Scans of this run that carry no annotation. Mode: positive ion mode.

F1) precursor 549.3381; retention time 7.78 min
133.063=28.8
139.076=26.5
151.076=26.2
161.059=61.5
167.072=56.4
179.068=64.0
185.079=39.7
207.065=34.4
225.073=62.8
226.083=36.6
298.351=27.1
377.194=29.6
438.224=43.6
439.233=37.7
489.328=37.2
491.327=33.8
547.375=27.9
549.341=100.0

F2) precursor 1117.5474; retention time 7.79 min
116.052=9.7
128.144=5.4
172.115=35.7
173.119=7.3
174.110=2.4
208.077=2.7
268.027=2.8
270.024=2.5
286.035=6.6
288.040=3.2
471.105=100.0
471.989=2.9
472.108=30.6
473.103=57.6
474.104=19.4
475.100=9.9
537.391=4.2
538.400=2.3

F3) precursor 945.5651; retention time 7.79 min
172.117=13.8
186.783=9.7
226.956=13.5
227.075=19.8
252.882=9.0
265.949=12.2
387.361=9.2
431.170=20.3
432.224=8.7
437.170=8.0
459.230=9.8
483.200=8.0
537.396=100.0
538.402=34.0
539.406=11.3
541.398=8.5
734.541=8.5
943.730=8.3

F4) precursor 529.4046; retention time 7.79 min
105.002=35.0
105.069=24.1
129.986=29.1
135.080=21.7
139.081=22.2
143.018=39.9
152.087=21.2
161.064=29.6
162.058=25.6
165.090=27.1
179.072=22.7
189.053=26.6
367.736=25.1
450.318=31.0
489.380=28.6
491.350=23.6
496.822=26.6
529.404=100.0

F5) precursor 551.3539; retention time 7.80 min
151.071=36.4
167.070=100.0
179.067=47.8
183.062=28.7
185.082=38.5
197.076=24.7
207.064=94.7
225.075=84.2
305.169=32.8
377.192=34.4
379.209=28.3
437.216=28.3
439.223=33.6
489.324=44.5
491.329=30.4
492.340=28.3
549.343=61.5
551.355=76.9

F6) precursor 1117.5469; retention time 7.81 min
116.052=14.4
128.143=5.1
172.115=38.1
173.117=3.8
174.111=7.3
268.024=7.1
286.036=9.8
287.039=3.5
288.029=6.6
395.168=3.7
470.967=3.7
471.106=100.0
472.106=18.7
473.102=59.9
474.107=16.6
475.098=15.2
537.394=4.5
537.401=5.1

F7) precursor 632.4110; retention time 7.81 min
128.065=37.6
161.059=33.3
161.102=32.1
167.070=30.9
188.149=32.1
205.084=75.9
207.122=33.3
233.076=32.1
251.091=60.5
275.132=32.1
293.172=60.5
346.202=32.1
365.202=37.6
465.832=37.0
572.392=100.0
575.368=44.4
630.413=45.1
632.416=85.8

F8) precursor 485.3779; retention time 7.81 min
125.022=13.7
175.067=18.4
180.079=20.3
205.955=15.6
308.237=15.6
320.279=19.5
321.145=13.7
327.137=20.7
336.395=14.1
346.209=15.2
364.069=13.7
429.386=16.0
441.229=13.7
443.322=13.7
448.453=16.8
464.411=18.8
467.191=14.8
485.381=100.0

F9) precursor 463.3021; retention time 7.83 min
141.050=8.3
148.881=8.9
157.053=12.4
169.822=7.0
180.946=6.1
192.120=8.9
295.126=6.6
310.100=7.6
351.183=45.4
352.187=6.8
354.739=6.6
379.303=8.1
383.325=6.8
407.245=18.1
414.201=6.5
460.299=6.6
460.338=5.9
463.304=100.0

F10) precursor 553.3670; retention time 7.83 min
110.906=32.1
139.074=30.9
149.061=29.6
179.069=34.6
180.997=30.9
227.086=30.2
228.095=30.2
317.167=29.6
327.098=37.0
381.220=30.9
439.216=29.6
487.230=31.5
492.335=40.1
550.622=55.6
551.360=100.0
551.405=39.5
551.609=40.1
551.641=71.0

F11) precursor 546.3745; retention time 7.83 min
115.029=13.7
137.100=13.1
165.055=23.6
183.062=26.0
199.155=13.1
243.086=13.9
331.104=16.6
370.148=13.4
377.185=18.5
434.254=30.3
437.230=13.1
489.313=12.9
543.389=15.6
543.434=15.0
544.356=28.4
544.389=26.5
544.430=44.0
546.378=100.0

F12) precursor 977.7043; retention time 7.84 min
159.965=2.7
200.091=2.7
226.948=4.6
284.330=2.9
333.086=2.9
351.174=7.4
462.462=3.0
463.302=100.0
464.308=37.9
465.164=3.4
465.318=17.7
465.380=2.7
466.320=6.3
473.073=2.7
537.393=16.1
538.396=7.7
539.400=2.7
896.102=3.1

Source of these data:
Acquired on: maXis
Sample: material: natural product library compound MLS001140934; run type: standard; method: Bruker maXis qTOF, positive ESI, C18 reversed phase LC-MS/MS
Project: NIH Natural Products Library
